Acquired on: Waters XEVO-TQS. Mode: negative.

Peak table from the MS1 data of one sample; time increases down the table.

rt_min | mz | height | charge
2.52 | 198.525 | 2.4e6 | -
2.52 | 431.994 | 1.6e6 | -
2.57 | 258.639 | 3.1e6 | -
2.61 | 162.481 | 6.1e6 | -
2.65 | 160.432 | 6.5e6 | -
2.65 | 161.008 | 6.1e6 | -
2.65 | 170.868 | 5.5e6 | -
2.65 | 160.368 | 5.5e6 | -
2.65 | 174.837 | 5.5e6 | -
2.65 | 162.417 | 5.5e6 | -
2.65 | 197.116 | 5.2e6 | -
2.65 | 161.072 | 5.2e6 | -
2.65 | 172.724 | 5.1e6 | -
2.65 | 161.136 | 4.9e6 | -
2.65 | 170.612 | 4.5e6 | -
2.65 | 170.548 | 4.5e6 | -
2.65 | 164.593 | 4.4e6 | -
2.65 | 162.353 | 4.2e6 | -
2.65 | 134.503 | 4.0e6 | -
2.65 | 172.980 | 3.9e6 | -
2.65 | 174.773 | 3.6e6 | -
2.65 | 136.872 | 3.5e6 | -
2.65 | 135.783 | 3.5e6 | -
2.65 | 161.200 | 3.4e6 | -
2.65 | 174.389 | 3.0e6 | -
2.65 | 172.404 | 2.9e6 | -
2.65 | 182.712 | 2.9e6 | -
2.65 | 137.000 | 2.6e6 | -
2.65 | 136.616 | 2.6e6 | -
2.65 | 153.838 | 2.5e6 | -
2.65 | 158.960 | 2.0e6 | -
2.65 | 154.030 | 1.9e6 | -
2.70 | 196.156 | 6.6e6 | -
2.70 | 199.293 | 6.1e6 | -
2.70 | 197.180 | 6.1e6 | -
2.70 | 209.920 | 5.5e6 | -
2.70 | 164.722 | 5.0e6 | -
2.70 | 199.229 | 4.9e6 | -
2.70 | 172.916 | 4.5e6 | -
2.70 | 172.852 | 4.4e6 | -
2.70 | 164.658 | 4.3e6 | -
2.70 | 170.804 | 4.2e6 | -
2.70 | 170.676 | 4.2e6 | -
2.70 | 195.196 | 3.7e6 | -
2.70 | 201.854 | 3.2e6 | -
2.70 | 172.788 | 3.0e6 | -
2.70 | 174.645 | 2.5e6 | -
2.70 | 174.709 | 2.4e6 | -
2.70 | 153.646 | 1.9e6 | -
2.70 | 153.518 | 1.7e6 | -
2.70 | 479.363 | 1.6e6 | -
2.70 | 842.739 | 1.4e6 | -
2.74 | 200.125 | 5.6e6 | -
2.74 | 283.542 | 4.8e6 | -
2.74 | 198.205 | 4.1e6 | -
2.74 | 180.023 | 4.0e6 | -
2.74 | 201.982 | 3.9e6 | -
2.74 | 201.598 | 3.8e6 | -
2.74 | 196.220 | 3.6e6 | -
2.74 | 153.774 | 3.5e6 | -
2.74 | 150.573 | 3.5e6 | -
2.74 | 172.660 | 3.4e6 | -
2.74 | 283.606 | 3.3e6 | -
2.74 | 153.902 | 2.9e6 | -
2.74 | 201.790 | 2.9e6 | -
2.74 | 175.029 | 2.8e6 | -
2.74 | 198.973 | 2.5e6 | -
2.74 | 451.582 | 2.2e6 | -
2.74 | 201.470 | 2.0e6 | -
2.74 | 200.958 | 1.9e6 | -
2.74 | 153.966 | 1.7e6 | -
2.74 | 221.892 | 1.5e6 | -
2.79 | 282.902 | 6.0e6 | -
2.79 | 283.094 | 5.6e6 | -
2.79 | 173.044 | 4.7e6 | -
2.79 | 283.478 | 4.7e6 | -
2.79 | 282.646 | 4.1e6 | -
2.79 | 200.189 | 3.5e6 | -
2.79 | 174.517 | 3.4e6 | -
2.79 | 201.662 | 3.4e6 | -
2.79 | 219.843 | 3.3e6 | -
2.79 | 259.343 | 3.1e6 | -
2.79 | 168.947 | 2.9e6 | -
2.79 | 253.454 | 2.9e6 | -
2.79 | 198.269 | 2.7e6 | -
2.79 | 479.107 | 2.5e6 | -
2.79 | 179.639 | 2.4e6 | -
2.79 | 179.575 | 2.3e6 | -
2.79 | 141.353 | 2.1e6 | -
2.79 | 219.779 | 2.0e6 | -
2.79 | 283.734 | 2.0e6 | -
2.79 | 264.977 | 2.0e6 | -
2.79 | 256.526 | 2.0e6 | -
2.79 | 478.979 | 1.9e6 | -
2.79 | 220.036 | 1.7e6 | -
2.79 | 256.462 | 1.7e6 | -
2.83 | 258.063 | 5.8e6 | -
2.83 | 150.893 | 5.4e6 | -
2.83 | 449.853 | 5.4e6 | -
2.83 | 150.701 | 5.1e6 | -
2.83 | 256.206 | 4.7e6 | -
2.83 | 150.765 | 4.7e6 | -
2.83 | 141.225 | 4.4e6 | -
2.83 | 259.919 | 4.3e6 | -
2.83 | 259.727 | 4.2e6 | -
2.83 | 259.663 | 3.7e6 | -
2.83 | 259.471 | 3.3e6 | -
2.83 | 259.599 | 3.3e6 | -
2.83 | 259.791 | 3.0e6 | -
2.83 | 179.767 | 2.9e6 | -
2.83 | 261.712 | 2.9e6 | -
2.83 | 169.011 | 2.7e6 | -
2.83 | 261.840 | 2.5e6 | -
2.83 | 179.703 | 2.4e6 | -
2.83 | 263.504 | 2.1e6 | -
2.83 | 200.894 | 2.0e6 | -
2.83 | 221.828 | 1.9e6 | -
2.83 | 137.128 | 1.9e6 | -
2.83 | 174.453 | 1.9e6 | -
2.83 | 498.951 | 1.7e6 | -
2.83 | 158.768 | 1.7e6 | -
2.83 | 221.572 | 1.5e6 | -
2.87 | 478.083 | 6.4e6 | -
2.87 | 257.231 | 6.2e6 | -
2.87 | 256.142 | 5.3e6 | -
2.87 | 478.467 | 4.3e6 | -
2.87 | 179.447 | 4.2e6 | -
2.87 | 449.725 | 3.7e6 | -
2.87 | 258.191 | 3.6e6 | -
2.87 | 256.270 | 3.3e6 | -
2.87 | 450.878 | 3.3e6 | -
2.87 | 219.587 | 3.1e6 | -
2.87 | 171.188 | 2.9e6 | -
2.87 | 146.987 | 2.5e6 | -
2.87 | 436.283 | 2.4e6 | -
2.87 | 283.926 | 2.4e6 | -
2.87 | 114.912 | 2.4e6 | -
2.87 | 259.407 | 2.2e6 | -
2.87 | 435.963 | 2.2e6 | -
2.87 | 158.703 | 1.8e6 | -
2.87 | 261.520 | 1.7e6 | -
2.92 | 172.596 | 4.0e6 | -
2.92 | 436.475 | 3.9e6 | -
2.92 | 168.755 | 3.8e6 | -
2.92 | 478.595 | 3.7e6 | -
2.92 | 842.419 | 3.6e6 | -
2.92 | 436.219 | 3.3e6 | -
2.92 | 261.904 | 3.3e6 | -
2.92 | 498.567 | 2.3e6 | -
2.92 | 283.798 | 1.9e6 | -
2.92 | 171.700 | 1.8e6 | -
2.96 | 140.905 | 5.9e6 | -
2.96 | 150.957 | 5.5e6 | -
2.96 | 842.355 | 5.3e6 | -
2.96 | 841.971 | 5.3e6 | -
2.96 | 151.213 | 5.0e6 | -
2.96 | 841.843 | 4.8e6 | -
2.96 | 842.611 | 4.3e6 | -
2.96 | 165.106 | 4.2e6 | -
2.96 | 842.099 | 4.2e6 | -
2.96 | 172.468 | 3.7e6 | -
2.96 | 842.227 | 3.5e6 | -
2.96 | 168.819 | 3.4e6 | -
2.96 | 169.075 | 3.1e6 | -
2.96 | 842.163 | 3.0e6 | -
2.96 | 168.883 | 3.0e6 | -
2.96 | 171.956 | 2.7e6 | -
2.96 | 168.627 | 2.5e6 | -
2.96 | 168.435 | 2.3e6 | -
2.96 | 180.215 | 2.1e6 | -
2.96 | 284.246 | 2.0e6 | -
2.96 | 171.572 | 1.9e6 | -
2.96 | 180.279 | 1.8e6 | -
2.96 | 180.343 | 1.6e6 | -
3.01 | 141.097 | 5.4e6 | -
3.01 | 170.740 | 4.1e6 | -
3.01 | 170.932 | 3.9e6 | -
3.01 | 168.691 | 3.2e6 | -
3.01 | 283.862 | 2.4e6 | -
3.01 | 173.172 | 1.6e6 | -
3.05 | 151.149 | 6.0e6 | -
3.05 | 151.085 | 5.5e6 | -
3.05 | 151.277 | 4.7e6 | -
3.05 | 146.795 | 3.5e6 | -
3.05 | 252.813 | 2.0e6 | -
3.05 | 298.842 | 2.0e6 | -
3.05 | 147.244 | 1.8e6 | -
3.05 | 172.020 | 1.7e6 | -
3.09 | 150.637 | 4.9e6 | -
3.09 | 216.386 | 3.7e6 | -
3.09 | 146.859 | 3.0e6 | -
3.09 | 61.451 | 3.0e6 | -
3.09 | 179.895 | 2.9e6 | -
3.09 | 146.923 | 2.9e6 | -
3.09 | 147.115 | 2.8e6 | -
3.09 | 498.311 | 2.8e6 | -
3.09 | 147.051 | 2.7e6 | -
3.09 | 171.124 | 2.2e6 | -
3.09 | 451.518 | 2.1e6 | -
3.09 | 169.139 | 1.8e6 | -
3.09 | 123.811 | 1.2e6 | -
3.09 | 136.872 | 1.0e6 | -
3.14 | 62.219 | 5.7e6 | -
3.14 | 141.161 | 5.5e6 | -
3.14 | 168.499 | 3.0e6 | -
3.14 | 498.887 | 2.2e6 | -
3.14 | 200.765 | 2.1e6 | -
3.14 | 125.924 | 1.5e6 | -
3.14 | 135.975 | 1.3e6 | -
3.14 | 134.887 | 1.2e6 | -
3.18 | 178.486 | 6.1e6 | -
3.18 | 409.205 | 5.1e6 | -
3.18 | 409.013 | 3.5e6 | -
3.18 | 408.949 | 2.1e6 | -
3.18 | 632.092 | 1.9e6 | -
3.18 | 232.775 | 1.8e6 | -
3.18 | 233.031 | 1.3e6 | -
3.18 | 605.976 | 1.0e6 | -
3.23 | 140.777 | 5.5e6 | -
3.23 | 140.841 | 5.2e6 | -
3.23 | 171.764 | 2.4e6 | -
3.23 | 117.025 | 2.2e6 | -
3.23 | 89.174 | 2.0e6 | -
3.23 | 88.854 | 1.5e6 | -
3.23 | 186.873 | 1.4e6 | -
3.23 | 123.619 | 1.4e6 | -
3.27 | 170.996 | 5.6e6 | -
3.27 | 150.829 | 4.7e6 | -
3.27 | 616.410 | 4.5e6 | -
3.27 | 616.154 | 3.7e6 | -
3.27 | 615.898 | 3.6e6 | -
3.27 | 616.025 | 2.9e6 | -
3.27 | 171.828 | 2.7e6 | -
3.27 | 615.577 | 2.7e6 | -
3.27 | 615.321 | 2.2e6 | -
3.27 | 256.398 | 2.1e6 | -
3.27 | 88.790 | 2.0e6 | -
3.27 | 172.212 | 2.0e6 | -
3.27 | 284.374 | 1.8e6 | -
3.27 | 88.918 | 1.8e6 | -
3.27 | 151.405 | 1.7e6 | -
3.27 | 88.662 | 1.7e6 | -
3.27 | 171.636 | 1.7e6 | -
3.27 | 616.346 | 1.6e6 | -
3.27 | 201.214 | 1.5e6 | -
3.27 | 124.067 | 1.3e6 | -
3.31 | 178.422 | 3.4e6 | -
3.31 | 88.726 | 2.4e6 | -
3.31 | 615.769 | 2.2e6 | -
3.31 | 89.110 | 2.2e6 | -
3.31 | 449.597 | 2.0e6 | -
3.31 | 616.602 | 1.9e6 | -
3.31 | 631.708 | 1.3e6 | -
3.31 | 299.098 | 1.2e6 | -
3.36 | 150.509 | 3.4e6 | -
3.36 | 146.731 | 3.0e6 | -
3.36 | 217.411 | 2.8e6 | -
3.36 | 217.923 | 2.5e6 | -
3.36 | 499.079 | 1.8e6 | -
3.36 | 146.603 | 1.7e6 | -
3.36 | 116.961 | 1.7e6 | -
3.40 | 217.347 | 5.3e6 | -
3.40 | 409.269 | 3.0e6 | -
3.40 | 201.086 | 2.1e6 | -
3.40 | 252.877 | 2.0e6 | -
3.40 | 125.988 | 1.3e6 | -
3.44 | 216.450 | 6.5e6 | -
3.44 | 61.707 | 5.6e6 | -
3.44 | 61.579 | 4.3e6 | -
3.44 | 498.823 | 2.7e6 | -
3.44 | 284.310 | 1.9e6 | -
3.44 | 265.041 | 1.4e6 | -
3.49 | 498.695 | 2.8e6 | -
3.49 | 632.156 | 2.8e6 | -
3.49 | 632.284 | 2.5e6 | -
3.49 | 498.887 | 2.4e6 | -
3.49 | 283.670 | 1.8e6 | -
3.49 | 264.657 | 1.7e6 | -
3.49 | 311.133 | 1.6e6 | -
3.49 | 451.646 | 1.2e6 | -
3.53 | 637.020 | 6.2e6 | -
3.53 | 128.037 | 5.9e6 | -
3.53 | 637.212 | 5.0e6 | -
3.53 | 634.908 | 3.5e6 | -
3.53 | 604.120 | 3.5e6 | -
3.53 | 606.040 | 3.4e6 | -
3.53 | 636.572 | 3.3e6 | -
3.53 | 603.864 | 3.2e6 | -
3.53 | 632.412 | 3.1e6 | -
3.53 | 499.015 | 2.8e6 | -
3.53 | 604.568 | 2.7e6 | -
3.53 | 604.184 | 2.6e6 | -
3.53 | 198.781 | 2.3e6 | -
3.53 | 199.037 | 2.2e6 | -
3.53 | 498.247 | 2.0e6 | -
3.53 | 632.028 | 1.9e6 | -
3.53 | 604.376 | 1.9e6 | -
3.53 | 498.503 | 1.8e6 | -
3.53 | 497.094 | 1.5e6 | -
3.53 | 603.736 | 1.5e6 | -
3.58 | 451.582 | 2.0e6 | -
3.58 | 116.640 | 1.8e6 | -
3.58 | 256.142 | 1.6e6 | -
3.58 | 253.005 | 1.4e6 | -
3.62 | 449.981 | 6.5e6 | -
3.62 | 449.789 | 5.3e6 | -
3.62 | 477.955 | 5.1e6 | -
3.62 | 478.531 | 3.4e6 | -
3.62 | 114.784 | 2.9e6 | -
3.62 | 116.833 | 2.7e6 | -
3.62 | 116.769 | 2.7e6 | -
3.62 | 478.723 | 2.6e6 | -
3.62 | 256.206 | 2.5e6 | -
3.62 | 117.089 | 2.1e6 | -
3.62 | 134.759 | 1.9e6 | -
3.62 | 264.849 | 1.7e6 | -
3.62 | 76.881 | 1.7e6 | -
3.62 | 137.000 | 1.6e6 | -
3.62 | 265.169 | 1.5e6 | -
3.62 | 255.822 | 1.5e6 | -
3.62 | 479.555 | 1.5e6 | -
3.62 | 451.774 | 8.6e5 | -
3.66 | 478.275 | 6.3e6 | -
3.66 | 478.147 | 5.5e6 | -
3.66 | 478.211 | 5.3e6 | -
3.66 | 477.827 | 5.3e6 | -
3.66 | 477.891 | 5.0e6 | -
3.66 | 478.339 | 4.7e6 | -
3.66 | 478.659 | 3.2e6 | -
3.66 | 449.661 | 2.9e6 | -
3.66 | 283.734 | 2.8e6 | -
3.66 | 479.043 | 2.7e6 | -
3.66 | 451.198 | 2.5e6 | -
3.66 | 451.390 | 2.4e6 | -
3.66 | 94.872 | 2.3e6 | -
3.66 | 252.941 | 2.1e6 | -
3.66 | 94.680 | 2.0e6 | -
3.66 | 114.656 | 2.0e6 | -
3.66 | 172.852 | 2.0e6 | -
3.66 | 632.476 | 1.9e6 | -
3.66 | 256.270 | 1.9e6 | -
3.66 | 116.576 | 1.9e6 | -
3.66 | 116.704 | 1.8e6 | -
3.66 | 576.340 | 1.6e6 | -
3.66 | 116.897 | 1.4e6 | -
3.71 | 449.917 | 6.0e6 | -
3.71 | 478.403 | 5.2e6 | -
3.71 | 282.774 | 5.0e6 | -
3.71 | 477.763 | 4.1e6 | -
3.71 | 451.326 | 2.8e6 | -
3.71 | 114.720 | 2.8e6 | -
3.71 | 450.750 | 2.6e6 | -
3.71 | 284.438 | 2.3e6 | -
3.71 | 179.703 | 2.2e6 | -
3.71 | 179.831 | 2.1e6 | -
3.71 | 115.168 | 1.9e6 | -
3.71 | 115.232 | 1.8e6 | -
3.71 | 117.153 | 1.4e6 | -
3.71 | 420.855 | 1.3e6 | -
3.71 | 452.158 | 1.3e6 | -
3.71 | 114.464 | 1.3e6 | -
3.71 | 173.108 | 1.1e6 | -
3.75 | 450.302 | 6.6e6 | -
3.75 | 450.173 | 6.4e6 | -
3.75 | 61.643 | 5.5e6 | -
3.75 | 256.334 | 4.7e6 | -
3.75 | 147.115 | 2.8e6 | -
3.75 | 114.848 | 2.5e6 | -
3.75 | 478.979 | 2.5e6 | -
3.75 | 478.851 | 2.2e6 | -
3.75 | 479.299 | 2.2e6 | -
3.75 | 95.000 | 2.2e6 | -
3.75 | 479.491 | 2.1e6 | -
3.75 | 479.235 | 2.1e6 | -
3.75 | 95.064 | 2.1e6 | -
3.75 | 146.539 | 1.8e6 | -
3.75 | 76.753 | 1.6e6 | -
3.75 | 398.835 | 1.6e6 | -
3.75 | 284.118 | 1.5e6 | -
3.75 | 94.552 | 1.4e6 | -
3.75 | 135.655 | 1.2e6 | -
3.75 | 94.616 | 1.1e6 | -
3.75 | 267.154 | 1.0e6 | -
3.75 | 399.027 | 8.5e5 | -
3.80 | 62.091 | 6.5e6 | -
3.80 | 478.083 | 6.2e6 | -
3.80 | 450.237 | 5.6e6 | -
3.80 | 478.019 | 4.5e6 | -
3.80 | 450.558 | 4.2e6 | -
3.80 | 450.814 | 2.7e6 | -
3.80 | 478.915 | 2.5e6 | -
3.80 | 115.104 | 2.4e6 | -
3.80 | 267.218 | 1.6e6 | -
3.80 | 398.899 | 1.6e6 | -
3.80 | 172.980 | 1.5e6 | -
3.80 | 576.404 | 1.4e6 | -
3.80 | 147.244 | 1.2e6 | -
3.84 | 58.442 | 5.5e6 | -
3.84 | 61.451 | 4.0e6 | -
3.84 | 477.699 | 3.0e6 | -
